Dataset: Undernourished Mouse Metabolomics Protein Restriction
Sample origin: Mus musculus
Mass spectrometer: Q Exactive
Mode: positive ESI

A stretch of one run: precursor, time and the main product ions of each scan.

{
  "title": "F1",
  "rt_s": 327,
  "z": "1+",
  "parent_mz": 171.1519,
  "MZ": [72.0455, 171.1516, 89.0723, 83.0867, 55.0553, 100.1136, 79.0554, 107.0873, 109.0663],
  "I": [100, 85, 85, 29, 27, 5, 4, 3, 3]
}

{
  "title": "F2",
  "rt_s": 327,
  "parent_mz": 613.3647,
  "MZ": [180.1045, 462.2736, 126.0238, 480.2845, 498.2957, 337.2572, 209.1355, 319.2466, 227.1465, 157.1036, 159.1193, 208.0669, 199.1510, 119.0874, 213.1669, 145.1034, 516.3055, 105.0714, 107.0871, 171.1196, 133.1031, 95.0869, 131.0871, 81.0711, 305.1905, 185.1350, 143.0873, 147.1192, 227.1819, 183.1198, 55.0553, 93.0714, 138.0935, 211.1505, 121.1030, 79.0555],
  "I": [100, 76, 66, 42, 27, 23, 21, 16, 14, 13, 12, 11, 10, 10, 10, 10, 10, 10, 9, 8, 8, 8, 7, 7, 7, 7, 7, 6, 6, 6, 6, 6, 6, 6, 5, 5]
}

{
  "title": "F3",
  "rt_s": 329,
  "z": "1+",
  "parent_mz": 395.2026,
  "MZ": [395.2019, 272.1318, 271.1240, 226.1258, 212.1100, 124.0776, 120.0827, 198.0942, 289.1585, 254.1206, 81.0710, 96.0823, 229.1371, 107.0508, 196.1153, 121.0905, 270.1158, 197.0869, 211.1020, 255.0925, 79.0553, 236.1103, 150.0934, 271.0934, 199.1031, 108.0825, 152.0730, 194.0991, 81.0584, 208.1148, 210.0942, 95.0504],
  "I": [100, 92, 91, 42, 34, 25, 17, 17, 11, 9, 9, 7, 6, 6, 5, 4, 4, 4, 4, 4, 4, 4, 3, 2, 2, 2, 2, 2, 2, 2, 2, 2]
}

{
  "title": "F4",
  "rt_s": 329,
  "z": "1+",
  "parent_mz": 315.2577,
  "MZ": [203.1306, 139.1137, 121.1030, 259.1950, 81.0712, 69.0710, 93.0713, 97.1025, 95.0868, 79.0554, 67.0553, 55.0553, 107.0873, 185.1198, 269.1039, 157.1250, 97.0663, 57.0708, 111.1186, 131.0879, 149.0975, 50.0180],
  "I": [100, 64, 56, 36, 33, 30, 28, 20, 17, 15, 14, 11, 11, 10, 10, 9, 8, 8, 8, 8, 6, 5]
}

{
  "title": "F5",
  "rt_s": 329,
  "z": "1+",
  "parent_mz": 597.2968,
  "MZ": [464.2903, 126.0239, 133.1032, 147.1189, 482.2974, 95.0872, 149.1345, 107.0869, 81.0708, 93.0712, 215.1824, 339.2734, 121.1030, 119.0871, 161.1352, 67.0553, 464.2310, 175.1508, 321.2628, 208.0672, 159.1185, 187.1505, 135.1187, 131.0878, 189.1671, 55.0552, 124.9279, 470.5056, 83.0868, 105.0711],
  "I": [100, 48, 19, 17, 15, 14, 12, 12, 12, 12, 12, 11, 10, 10, 9, 9, 8, 8, 8, 7, 7, 7, 7, 6, 6, 6, 6, 5, 5, 5]
}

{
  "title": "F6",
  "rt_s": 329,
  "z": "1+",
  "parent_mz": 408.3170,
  "MZ": [355.2679, 373.2787, 119.0874, 81.0710, 105.0713, 107.0869, 95.0869, 145.1035, 159.1191, 93.0713, 213.1663, 133.1028, 199.1511, 131.0874, 171.1191, 157.1035, 147.1193, 185.1352, 121.1031, 109.1029, 337.2570, 227.1823, 55.0553, 67.0554, 135.1189, 161.1344, 79.0553, 143.0875, 173.1351, 85.0660, 183.1191, 313.2207, 241.1986, 91.0555, 101.0611, 319.2470],
  "I": [100, 45, 16, 15, 15, 14, 13, 12, 11, 10, 10, 10, 9, 8, 8, 7, 7, 7, 6, 6, 5, 5, 5, 5, 5, 5, 5, 4, 4, 4, 4, 4, 4, 4, 4, 4]
}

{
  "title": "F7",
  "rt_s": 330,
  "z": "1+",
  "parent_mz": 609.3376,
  "MZ": [166.0887, 168.1043, 293.1900, 148.0778, 291.1744, 108.0824, 150.0936, 106.0665, 180.1046, 273.1636, 275.1791, 83.0867, 126.0930, 303.1752, 55.0553, 167.0917, 107.0745, 233.1681, 124.0776],
  "I": [100, 46, 44, 41, 37, 31, 27, 10, 8, 6, 5, 5, 5, 4, 3, 3, 2, 2, 2]
}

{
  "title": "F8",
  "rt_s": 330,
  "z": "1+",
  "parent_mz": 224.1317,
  "MZ": [224.1312, 93.0713, 165.0571, 79.0554, 91.0555, 121.0666, 58.0662, 119.0510, 60.0818, 113.9653, 155.9769, 95.0505, 141.9609, 77.0396, 159.9715, 200.9750, 97.9702, 103.0556, 105.0463, 53.0395, 176.0604, 96.0391, 73.9743],
  "I": [100, 70, 34, 22, 18, 18, 13, 8, 7, 6, 5, 5, 4, 3, 3, 3, 3, 2, 2, 2, 2, 1, 1]
}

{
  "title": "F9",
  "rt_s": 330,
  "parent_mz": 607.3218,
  "MZ": [166.0887, 148.0778, 291.1745, 180.1044, 106.0666, 273.1640, 303.1750, 164.0730, 124.0776, 168.1042],
  "I": [100, 41, 31, 10, 8, 7, 4, 3, 2, 2]
}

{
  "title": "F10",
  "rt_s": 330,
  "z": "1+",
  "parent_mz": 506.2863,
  "MZ": [355.2677, 373.2785, 145.1033, 119.0872, 105.0713, 107.0870, 213.1667, 95.0869, 81.0710, 159.1192, 133.1031, 93.0712, 131.0875, 199.1510, 147.1189, 157.1035, 185.1350, 171.1194, 121.1029, 227.1827, 337.2575, 109.1027, 143.0876, 55.0553, 173.1349, 241.1986, 79.0553, 91.0555, 67.0553, 161.1351, 135.1186, 101.0612, 313.2206, 211.1513, 319.2459, 215.1827],
  "I": [100, 77, 12, 11, 11, 11, 10, 10, 9, 9, 8, 7, 7, 7, 6, 6, 6, 5, 5, 5, 5, 5, 4, 4, 4, 4, 4, 3, 3, 3, 3, 3, 3, 3, 3, 3]
}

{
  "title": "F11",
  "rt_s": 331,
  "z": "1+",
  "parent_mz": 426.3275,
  "MZ": [355.2682, 373.2782, 159.1194, 213.1665, 105.0715, 145.1032, 119.0872, 95.0870, 81.0711, 107.0872, 199.1509, 147.1192, 133.1031, 239.1828, 93.0713, 131.0872, 185.1360, 121.1033, 171.1196, 135.1184, 354.2542, 91.0557, 109.1026, 101.0614, 85.0658, 161.1350, 55.0553, 79.0556, 337.2600, 157.1039, 391.2879, 245.1568, 67.0553, 185.0993, 143.0881, 259.1726],
  "I": [100, 52, 15, 11, 11, 11, 11, 10, 10, 9, 9, 8, 7, 7, 7, 7, 7, 7, 6, 6, 6, 6, 6, 5, 5, 5, 4, 4, 4, 4, 4, 4, 4, 3, 3, 3]
}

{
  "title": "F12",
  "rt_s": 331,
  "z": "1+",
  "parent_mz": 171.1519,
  "MZ": [72.0455, 171.1517, 89.0723, 83.0868, 55.0554, 100.1136, 111.0821, 101.0852, 125.8981],
  "I": [100, 97, 75, 29, 22, 8, 4, 3, 3]
}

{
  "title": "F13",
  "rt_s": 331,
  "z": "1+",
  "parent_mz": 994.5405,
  "MZ": [355.2678, 373.2787, 408.3160, 70.0662, 86.0977, 107.0871, 84.0821, 105.0713, 159.1191, 119.0874, 81.0710, 147.1191, 391.2878, 145.1033, 55.0552, 84.0455, 93.0713, 95.0870, 121.1031, 129.1042, 337.2576, 213.1650, 199.1510, 72.0821, 227.1823, 135.1184, 241.1990, 67.0553, 313.2205, 157.1033, 171.1191, 187.1509, 355.2241, 91.0559, 143.0883, 136.0780],
  "I": [100, 93, 26, 19, 15, 14, 12, 12, 11, 11, 11, 11, 10, 10, 9, 9, 9, 8, 8, 8, 8, 7, 7, 7, 7, 6, 6, 6, 6, 6, 6, 5, 5, 5, 5, 5]
}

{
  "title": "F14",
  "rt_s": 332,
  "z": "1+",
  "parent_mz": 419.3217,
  "MZ": [71.0867, 149.0257, 57.0710, 85.1024, 121.0303, 127.1504, 107.0876, 69.0714, 95.0874, 189.9586, 89.8965],
  "I": [100, 82, 63, 60, 15, 6, 4, 4, 4, 3, 3]
}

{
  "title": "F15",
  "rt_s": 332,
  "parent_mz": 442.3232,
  "MZ": [272.1321, 371.2636, 389.2738, 353.2527, 145.1034, 254.1206, 95.0869, 133.1027, 212.1101, 157.1036, 119.0874, 81.0711, 159.1194, 93.0714, 173.1344, 171.1196, 199.1517, 120.0823, 335.2432, 257.1093, 107.0872, 121.1027, 161.1343, 397.2195],
  "I": [100, 26, 16, 12, 5, 4, 4, 4, 3, 3, 3, 3, 3, 3, 3, 3, 2, 2, 2, 2, 2, 2, 2, 2]
}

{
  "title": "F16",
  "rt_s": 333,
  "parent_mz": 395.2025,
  "MZ": [271.1239, 395.2015, 272.1319, 226.1256, 212.1099, 124.0775, 198.0944, 120.0826, 254.1215, 289.1585, 121.0904, 270.1159, 107.0507, 255.0928, 211.1022, 79.0552, 197.0864, 196.1148, 96.0820, 81.0710, 194.0982, 210.0951, 208.1149, 120.0904, 164.0726, 108.0826, 81.0586, 236.1103, 105.0711, 229.1378, 150.0933],
  "I": [100, 100, 75, 45, 35, 29, 18, 18, 9, 5, 5, 5, 4, 4, 4, 4, 4, 3, 3, 3, 3, 3, 3, 2, 2, 2, 2, 2, 2, 2, 2]
}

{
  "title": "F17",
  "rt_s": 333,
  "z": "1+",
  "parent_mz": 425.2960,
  "MZ": [353.2519, 371.2628, 105.0715, 159.1189, 157.1034, 145.1032, 143.0872, 81.0711, 95.0867, 93.0713, 171.1195, 119.0875, 183.1196, 335.2404, 107.0871, 79.0554, 55.0553, 245.1570, 67.0553, 101.0613, 299.2045, 185.1350, 133.1032, 211.1507, 197.1360, 91.0555, 209.1350, 199.1522, 131.0873, 169.1037, 69.0711, 252.1896, 227.1468, 123.1182, 121.1029, 99.0458],
  "I": [100, 63, 13, 11, 11, 11, 10, 10, 9, 9, 9, 9, 8, 8, 7, 7, 7, 7, 7, 7, 7, 7, 6, 6, 5, 5, 5, 5, 5, 5, 4, 4, 4, 4, 4, 4]
}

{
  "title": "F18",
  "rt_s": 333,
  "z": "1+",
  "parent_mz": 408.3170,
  "MZ": [355.2679, 373.2787, 105.0714, 145.1033, 107.0871, 95.0870, 81.0710, 119.0873, 213.1669, 133.1031, 93.0713, 159.1190, 157.1036, 131.0876, 199.1513, 147.1189, 121.1030, 185.1351, 227.1831, 67.0552, 79.0555, 173.1349, 171.1192, 109.1027, 55.0552, 91.0556, 135.1188, 313.2223, 101.0611, 241.1984, 245.1574, 337.2563, 211.1508, 209.1353, 99.0455, 187.1510],
  "I": [100, 47, 14, 13, 13, 12, 12, 11, 11, 10, 10, 9, 7, 7, 7, 7, 6, 6, 5, 5, 5, 5, 5, 5, 5, 5, 4, 4, 4, 4, 4, 4, 3, 3, 3, 3]
}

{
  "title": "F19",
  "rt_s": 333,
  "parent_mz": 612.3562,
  "MZ": [168.1044, 150.0936, 108.0824, 293.1901, 169.1079, 294.1935, 126.0238, 151.0971, 83.0867, 275.1798, 462.2735, 180.1052, 126.0931, 109.0854, 55.0553, 480.2841, 276.1821, 227.1463, 199.1506, 233.1672, 319.2473, 119.0875, 107.0870, 157.1040, 145.1037, 209.1352, 208.0667, 498.2925, 93.0711, 337.2564, 79.0553, 105.0713, 161.1337],
  "I": [100, 81, 72, 57, 23, 22, 16, 16, 13, 12, 12, 10, 10, 9, 9, 7, 6, 4, 3, 3, 3, 3, 3, 3, 3, 3, 3, 2, 2, 2, 2, 2, 2]
}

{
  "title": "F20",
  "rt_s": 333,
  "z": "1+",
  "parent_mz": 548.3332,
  "MZ": [397.3151, 415.3262, 468.3763, 109.1032, 379.3033, 81.0710, 107.0872, 159.1193, 67.0553, 119.0873, 145.1037, 133.1030, 95.0869, 93.0711, 157.1037, 173.1352, 105.0714, 121.1026, 183.1198, 147.1188, 185.1354, 171.1190, 83.0866, 169.1038, 253.1974, 69.0710, 143.0875, 127.1135, 131.0870, 55.0554, 443.2517, 135.1195, 451.3465, 149.1347, 465.2736, 322.0944],
  "I": [100, 83, 61, 32, 29, 26, 25, 23, 19, 19, 19, 17, 17, 17, 15, 14, 14, 11, 10, 10, 10, 9, 9, 8, 8, 8, 8, 8, 8, 8, 7, 7, 7, 7, 7, 7]
}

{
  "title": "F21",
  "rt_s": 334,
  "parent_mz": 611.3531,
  "MZ": [168.1044, 150.0935, 293.1900, 108.0823, 275.1790, 83.0866, 180.1046, 126.0932, 55.0553, 126.0238, 233.1676, 478.2682, 122.0983, 166.0887],
  "I": [100, 83, 80, 67, 16, 11, 11, 10, 6, 5, 4, 4, 2, 2]
}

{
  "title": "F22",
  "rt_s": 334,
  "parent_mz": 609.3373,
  "MZ": [166.0888, 168.1046, 148.0777, 108.0824, 293.1899, 150.0936, 291.1748, 180.1043, 303.1740, 106.0668, 484.2519, 124.0775, 83.0868, 275.1787, 273.1642, 163.0410, 126.0930, 138.0936, 466.2419, 591.3198, 343.1711, 107.0505, 55.0553, 287.1418, 151.0419, 347.1631, 164.0727, 462.1684, 181.0525, 314.2464, 184.2013],
  "I": [100, 51, 47, 35, 31, 31, 26, 26, 11, 9, 7, 6, 6, 5, 5, 5, 5, 4, 4, 4, 4, 4, 4, 3, 3, 3, 3, 3, 3, 3, 3]
}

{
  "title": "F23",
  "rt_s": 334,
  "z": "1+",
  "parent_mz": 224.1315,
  "MZ": [224.1313, 93.0713, 165.0571, 91.0556, 121.0667, 79.0554, 58.0662, 60.0818, 119.0509, 95.0504, 113.9652, 159.9713, 155.9768, 200.9755, 141.9607, 103.0560, 177.9583, 53.0397, 77.0396, 56.9433, 114.9500, 131.9760, 105.0462],
  "I": [100, 74, 36, 20, 19, 18, 16, 8, 8, 6, 6, 5, 4, 3, 3, 3, 3, 3, 3, 2, 2, 2, 2]
}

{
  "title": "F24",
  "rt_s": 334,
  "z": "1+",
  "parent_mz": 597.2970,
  "MZ": [464.2898, 126.0239, 482.3000, 201.1659, 95.0869, 133.1032, 93.0712, 121.1025, 81.0708, 107.0871, 145.1035, 135.1185, 147.1187, 323.8257, 208.0658, 109.1028, 215.1811, 161.1352, 119.0870, 382.2074, 105.0713, 492.1238, 180.1045, 417.4104, 85.0662, 241.1197, 277.0066],
  "I": [100, 48, 18, 14, 14, 13, 12, 12, 11, 9, 9, 9, 7, 7, 7, 7, 7, 7, 7, 7, 7, 7, 6, 6, 6, 6, 6]
}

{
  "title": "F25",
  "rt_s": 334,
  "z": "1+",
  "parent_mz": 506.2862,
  "MZ": [355.2679, 373.2787, 105.0715, 107.0871, 81.0710, 119.0873, 145.1034, 95.0870, 213.1668, 159.1192, 133.1031, 93.0712, 185.1352, 131.0875, 157.1038, 199.1513, 121.1032, 147.1190, 337.2580, 171.1190, 161.1350, 79.0554, 143.0876, 109.1027, 91.0555, 135.1188, 67.0553, 55.0553, 173.1351, 227.1828, 101.0611, 241.1999, 183.1196, 319.2457, 211.1513, 261.1878],
  "I": [100, 89, 14, 13, 12, 12, 12, 12, 11, 10, 10, 9, 8, 8, 7, 7, 7, 6, 5, 5, 5, 5, 5, 5, 5, 5, 5, 4, 4, 4, 4, 4, 4, 4, 4, 3]
}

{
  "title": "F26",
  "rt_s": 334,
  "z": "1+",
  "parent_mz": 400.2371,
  "MZ": [168.1043, 108.0824, 107.0507, 275.1505, 274.1475, 169.1079, 400.2363, 294.1935, 293.1901, 150.0936, 109.0857, 108.0541, 83.0867, 214.1255, 215.1293, 55.0553, 276.1828, 275.1794, 126.0932, 151.0971, 180.1049, 166.0885, 273.1344, 79.0554, 340.2157, 167.0954, 257.1415, 84.0902, 56.0586, 256.1360, 127.0966, 181.1073, 382.2244, 122.0984],
  "I": [100, 88, 72, 41, 41, 40, 33, 31, 28, 27, 26, 20, 20, 19, 16, 15, 14, 11, 11, 9, 6, 6, 5, 5, 5, 5, 5, 5, 4, 4, 3, 3, 3, 2]
}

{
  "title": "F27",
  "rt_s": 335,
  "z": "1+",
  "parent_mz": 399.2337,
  "MZ": [168.1044, 108.0824, 107.0507, 274.1476, 293.1902, 150.0935, 399.2331, 214.1257, 275.1790, 83.0867, 55.0553, 126.0932, 273.1349, 180.1043, 256.1362, 339.2114, 166.0888, 167.0968, 272.1320, 381.2225, 79.0553, 233.1679, 122.0982],
  "I": [100, 82, 65, 58, 44, 30, 29, 22, 18, 15, 12, 11, 7, 7, 6, 5, 5, 4, 4, 3, 3, 3, 2]
}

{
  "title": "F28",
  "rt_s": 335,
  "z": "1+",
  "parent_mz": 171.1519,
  "MZ": [72.0455, 171.1517, 89.0722, 83.0868, 55.0553, 100.1136, 74.0241, 152.0636, 84.0456, 57.9335, 155.1659],
  "I": [100, 98, 96, 34, 28, 9, 4, 3, 3, 3, 3]
}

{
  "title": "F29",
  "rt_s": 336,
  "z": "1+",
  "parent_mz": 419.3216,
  "MZ": [71.0866, 149.0254, 85.1024, 57.0710, 121.0300, 69.0712, 365.3580, 139.9570, 120.8365, 181.8269],
  "I": [100, 91, 51, 50, 8, 5, 4, 3, 3, 3]
}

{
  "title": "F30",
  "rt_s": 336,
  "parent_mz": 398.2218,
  "MZ": [272.1320, 273.1353, 83.0867, 55.0553, 398.2212, 126.0933, 212.1100, 213.1136, 198.0937, 196.1149, 254.1211, 150.0934, 255.1256, 120.0826, 56.0586, 108.0823, 107.0507, 127.0968, 84.0901, 257.1082],
  "I": [100, 79, 14, 12, 9, 9, 7, 5, 4, 4, 4, 3, 3, 3, 3, 3, 3, 2, 2, 2]
}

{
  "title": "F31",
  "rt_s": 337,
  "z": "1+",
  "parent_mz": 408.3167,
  "MZ": [355.2679, 373.2785, 119.0872, 107.0871, 81.0710, 145.1035, 105.0715, 95.0867, 213.1669, 133.1033, 159.1192, 93.0713, 131.0872, 109.1028, 55.0553, 185.1352, 147.1190, 319.2477, 91.0556, 171.1188, 79.0554, 227.1828, 241.1979, 135.1190, 143.0875, 199.1509, 67.0553, 247.1730, 161.1352, 227.1462, 313.2217, 85.0659, 121.1029, 157.1033, 211.1511, 69.0708],
  "I": [100, 58, 16, 15, 14, 13, 13, 12, 11, 11, 10, 8, 7, 6, 6, 6, 5, 5, 5, 5, 5, 5, 5, 5, 5, 4, 4, 4, 4, 4, 4, 4, 4, 3, 3, 3]
}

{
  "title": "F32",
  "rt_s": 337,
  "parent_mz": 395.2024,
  "MZ": [271.1240, 395.2017, 272.1319, 226.1257, 212.1097, 124.0774, 198.0933, 120.0826, 107.0508, 229.1380, 254.1207, 81.0712, 197.0867, 79.0554, 255.0923, 270.1175, 289.1585, 383.9951, 98.8722, 96.0822, 121.0902, 69.0708, 346.9982, 115.0403, 60.0473],
  "I": [100, 93, 69, 41, 31, 23, 18, 17, 7, 7, 7, 6, 6, 5, 5, 4, 4, 4, 3, 3, 3, 3, 3, 3, 3]
}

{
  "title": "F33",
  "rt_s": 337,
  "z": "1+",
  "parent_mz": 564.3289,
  "MZ": [413.3105, 431.3215, 95.0869, 159.1190, 81.0710, 145.1034, 105.0715, 119.0872, 133.1031, 107.0869, 213.1662, 93.0711, 131.0874, 121.1029, 109.1028, 79.0553, 395.3000, 227.1824, 147.1191, 67.0554, 171.1195, 161.1349, 91.0555, 484.3692, 241.1979, 185.1351, 173.1350, 255.2131, 157.1030, 143.0877, 83.0866, 449.3287, 69.0345, 197.1357, 199.1505, 69.0710],
  "I": [100, 88, 21, 20, 20, 18, 16, 15, 14, 13, 12, 11, 9, 9, 9, 9, 8, 8, 8, 7, 7, 7, 7, 6, 6, 6, 6, 6, 5, 5, 5, 5, 4, 4, 4, 4]
}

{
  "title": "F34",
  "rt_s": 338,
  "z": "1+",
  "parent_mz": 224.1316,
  "MZ": [224.1313, 93.0713, 165.0570, 121.0666, 79.0555, 91.0556, 58.0662, 60.0819, 119.0511, 113.9659, 95.0506, 155.9771, 105.0461, 159.9715, 77.0396, 103.0557, 141.9608, 200.9750, 97.9700, 137.9663],
  "I": [100, 70, 36, 22, 21, 19, 14, 9, 8, 7, 7, 5, 4, 4, 4, 3, 3, 3, 2, 2]
}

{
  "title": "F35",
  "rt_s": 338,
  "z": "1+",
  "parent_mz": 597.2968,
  "MZ": [464.2892, 126.0239, 201.1664, 107.0870, 119.0871, 161.1353, 95.0871, 81.0709, 133.1030, 105.0715, 135.1185, 482.3006, 339.2740, 180.1040, 147.1183, 109.1025, 145.1031, 208.0654, 215.1819, 121.1034, 85.0664, 131.0875, 108.0124, 149.1348, 152.8923, 55.0554, 95.1271, 163.1143, 86.0993, 71.0023],
  "I": [100, 58, 19, 14, 14, 12, 12, 12, 11, 11, 10, 10, 10, 9, 9, 8, 8, 8, 8, 7, 7, 7, 7, 7, 7, 6, 6, 6, 5, 5]
}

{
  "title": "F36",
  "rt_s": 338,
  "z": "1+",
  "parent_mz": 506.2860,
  "MZ": [355.2679, 373.2786, 105.0714, 95.0869, 213.1668, 145.1031, 81.0711, 107.0872, 119.0875, 159.1188, 93.0711, 199.1514, 133.1031, 131.0876, 157.1034, 121.1030, 147.1189, 109.1027, 135.1189, 185.1356, 161.1351, 337.2574, 91.0555, 79.0553, 67.0553, 143.0876, 171.1188, 55.0553, 215.1829, 313.2205, 247.1733, 149.1347, 245.1568, 173.1349, 241.1989, 211.1516],
  "I": [100, 92, 15, 15, 15, 14, 13, 12, 11, 11, 11, 10, 9, 9, 8, 7, 7, 7, 6, 6, 6, 5, 5, 5, 5, 5, 5, 5, 5, 4, 4, 4, 4, 4, 4, 4]
}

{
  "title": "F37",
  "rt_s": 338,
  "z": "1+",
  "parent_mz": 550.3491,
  "MZ": [417.3422, 399.3314, 381.3210, 145.1034, 95.0869, 81.0711, 107.0872, 159.1196, 119.0874, 105.0715, 109.1029, 67.0554, 213.1665, 93.0714, 133.1033, 147.1189, 171.1196, 121.1033, 79.0554, 173.1351, 131.0875, 143.0872, 253.1996, 91.0556, 227.1824, 199.1510, 157.1034, 201.1667, 255.2146, 69.0709, 135.1189, 127.1135, 161.1348, 185.1351, 363.3098, 55.0553],
  "I": [100, 94, 31, 26, 22, 21, 21, 21, 19, 18, 18, 15, 14, 14, 13, 11, 11, 11, 11, 10, 10, 9, 9, 9, 9, 8, 8, 8, 8, 8, 7, 7, 7, 7, 6, 6]
}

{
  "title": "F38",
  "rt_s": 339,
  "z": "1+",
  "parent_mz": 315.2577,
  "MZ": [203.1308, 139.1141, 121.1034, 259.1943, 69.0711, 81.0711, 93.0713, 95.0870, 269.1029, 79.0555, 185.1197, 97.1026, 97.0665, 149.0982, 107.0872, 55.0554, 83.0504, 67.0553, 131.0875, 297.2263, 157.1245, 105.0715, 114.9918, 167.1104, 76.9487, 150.9321, 57.0711, 102.9893, 58.0401],
  "I": [100, 52, 48, 37, 37, 37, 23, 18, 16, 14, 13, 12, 11, 11, 10, 9, 9, 9, 8, 7, 7, 6, 6, 6, 6, 6, 6, 5, 5]
}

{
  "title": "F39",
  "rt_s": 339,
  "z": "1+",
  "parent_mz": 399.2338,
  "MZ": [168.1044, 108.0824, 107.0508, 274.1478, 293.1902, 150.0936, 399.2335, 214.1258, 275.1788, 83.0867, 55.0553, 273.1357, 126.0932, 272.1323, 180.1048, 256.1372, 166.0888, 167.0967, 339.2125, 381.2238, 233.1682, 79.0554, 381.3207, 122.0984, 105.0714, 55.0189, 293.1571, 81.0711],
  "I": [100, 85, 70, 57, 43, 29, 28, 22, 16, 15, 14, 12, 9, 6, 6, 5, 5, 5, 4, 4, 4, 3, 3, 3, 2, 2, 2, 2]
}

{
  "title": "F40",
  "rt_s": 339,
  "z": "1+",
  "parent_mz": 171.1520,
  "MZ": [72.0455, 171.1517, 89.0723, 83.0869, 55.0554, 100.1133, 159.8620, 107.0872, 78.8797],
  "I": [100, 94, 84, 27, 22, 5, 3, 3, 3]
}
